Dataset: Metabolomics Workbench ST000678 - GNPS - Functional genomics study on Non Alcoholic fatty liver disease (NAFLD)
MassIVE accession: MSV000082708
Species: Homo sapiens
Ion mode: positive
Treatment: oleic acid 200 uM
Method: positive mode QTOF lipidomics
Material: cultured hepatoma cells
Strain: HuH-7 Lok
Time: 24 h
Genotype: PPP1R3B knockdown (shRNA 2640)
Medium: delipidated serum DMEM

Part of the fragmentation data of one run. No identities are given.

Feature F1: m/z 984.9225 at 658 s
981.7397 (6), 967.8588 (100), 949.8462 (17), 711.6180 (12), 710.6119 (8), 685.6028 (72), 684.5990 (56), 683.5909 (25), 682.5822 (9), 661.6022 (44), 660.5975 (42), 659.5923 (19), 658.5801 (9), 657.5707 (37), 656.5671 (34), 655.5630 (11), 633.5704 (40), 632.5682 (43), 631.5623 (19), 629.5412 (12), 628.5344 (11), 607.5542 (16), 606.5518 (19), 605.5435 (19), 604.5369 (15), 603.5291 (8), 579.5241 (6), 578.5208 (6)

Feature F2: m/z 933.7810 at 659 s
933.7819 (1), 930.8840 (5), 916.8410 (20), 898.8239 (3), 688.6297 (8), 687.6251 (2), 662.6142 (4), 661.6132 (2), 660.5982 (71), 659.5966 (37), 634.5821 (100), 633.5795 (67), 632.5677 (68), 631.5646 (38), 606.5519 (83), 605.5485 (58), 604.5378 (17), 603.5334 (8), 578.5209 (62), 577.5179 (45), 552.5041 (2), 551.5009 (1), 550.4890 (8), 549.4853 (6), 321.3126 (2), 293.2833 (1), 266.2552 (1), 265.2509 (2)

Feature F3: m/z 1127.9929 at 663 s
1127.9921 (100), 1110.8427 (5), 1110.8036 (21), 1067.8367 (4), 1017.9326 (3), 963.8267 (8), 856.7333 (5), 855.7288 (6), 854.7349 (5), 828.7083 (14), 827.7219 (7), 810.6771 (3), 659.5881 (6), 604.5327 (12), 603.5521 (3), 603.5286 (7), 578.5163 (5), 577.5128 (4), 575.5082 (3), 574.4878 (4), 546.4467 (3), 545.4544 (3), 503.0989 (4), 429.0872 (16), 415.0322 (3), 355.0668 (15), 281.0481 (3), 221.0863 (4)

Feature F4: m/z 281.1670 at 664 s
281.1642 (20), 239.1667 (2), 207.0929 (18), 206.0869 (8), 205.0844 (5), 151.0282 (100), 150.0259 (79), 149.0232 (54), 127.0835 (1), 123.0315 (4), 122.0335 (3), 121.0281 (4), 94.0374 (1)

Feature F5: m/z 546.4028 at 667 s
529.3810 (100), 403.2280 (53), 291.2295 (50), 247.1970 (3), 227.0805 (6), 177.1128 (10), 135.0793 (9), 133.0833 (15), 89.0642 (17), 88.1135 (11)

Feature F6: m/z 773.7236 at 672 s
756.6740 (5), 370.3554 (100), 369.3514 (98), 287.2733 (1), 259.2420 (1), 257.2247 (1), 247.2442 (1), 244.2165 (1), 243.2098 (2), 233.2256 (1), 215.1791 (1), 203.1783 (1), 175.1480 (1), 161.1325 (3), 147.1166 (2), 135.1172 (2)

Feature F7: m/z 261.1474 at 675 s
158.9936 (67), 142.0351 (38), 98.9736 (100)

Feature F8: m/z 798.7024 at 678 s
391.2833 (13), 369.3499 (100), 367.3475 (3), 367.3210 (2), 365.3247 (1), 287.2652 (1), 273.2529 (2), 259.2419 (2), 257.2254 (2), 243.2186 (2), 215.1725 (2), 205.1917 (1), 189.1642 (1), 149.1313 (2), 149.0247 (3), 135.1156 (1)

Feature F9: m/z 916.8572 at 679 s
916.8450 (100), 899.8329 (5), 899.7679 (1), 671.6235 (1), 659.6023 (1), 647.6106 (2), 645.6208 (3), 643.6066 (11), 631.5632 (6), 629.5591 (2), 619.5988 (4), 617.5557 (18), 616.5433 (1), 603.5340 (54), 601.6021 (2), 601.5169 (1), 593.5820 (11), 591.5744 (1), 591.5311 (2), 589.5091 (1), 577.5192 (11), 575.5093 (1), 565.5529 (5), 549.4699 (1), 367.2825 (1), 322.3423 (1), 296.3307 (3), 265.2527 (1)

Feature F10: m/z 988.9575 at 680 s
985.7598 (2), 971.8928 (17), 953.8842 (2), 717.6647 (17), 716.6613 (13), 715.6554 (9), 714.6494 (4), 691.6514 (5), 690.6487 (4), 689.6353 (100), 688.6320 (84), 687.6276 (25), 663.6132 (6), 662.6154 (5), 661.6044 (6), 660.5955 (5), 659.5874 (2), 633.5732 (4), 632.5683 (3), 631.5642 (3), 605.5416 (41), 604.5391 (45), 603.5336 (21), 602.5208 (2), 578.5198 (3), 577.5089 (11), 576.5046 (14), 575.5043 (5)

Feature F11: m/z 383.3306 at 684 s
383.3341 (100), 313.2841 (7), 301.2920 (22), 301.1419 (73), 287.2740 (6), 273.2523 (2), 271.2403 (3), 259.2431 (2), 247.2483 (2), 233.2341 (3), 231.2064 (2), 229.1968 (3), 219.2139 (2), 217.1992 (3), 215.1839 (2), 201.1635 (2), 189.1573 (3), 175.1495 (3), 163.1520 (2), 159.1157 (3), 149.1294 (2), 147.1130 (2), 123.1174 (3), 121.1032 (2), 107.0906 (2), 102.1269 (2), 95.0863 (3), 81.0701 (2)

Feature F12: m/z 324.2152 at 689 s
324.2169 (100), 289.2029 (2), 279.1862 (5), 279.1618 (44), 265.1523 (7), 239.1743 (5), 223.1056 (12), 205.0972 (6), 205.0806 (17), 181.0659 (3), 149.0225 (70), 88.1135 (4), 86.1040 (1), 86.0964 (1), 59.0536 (3)
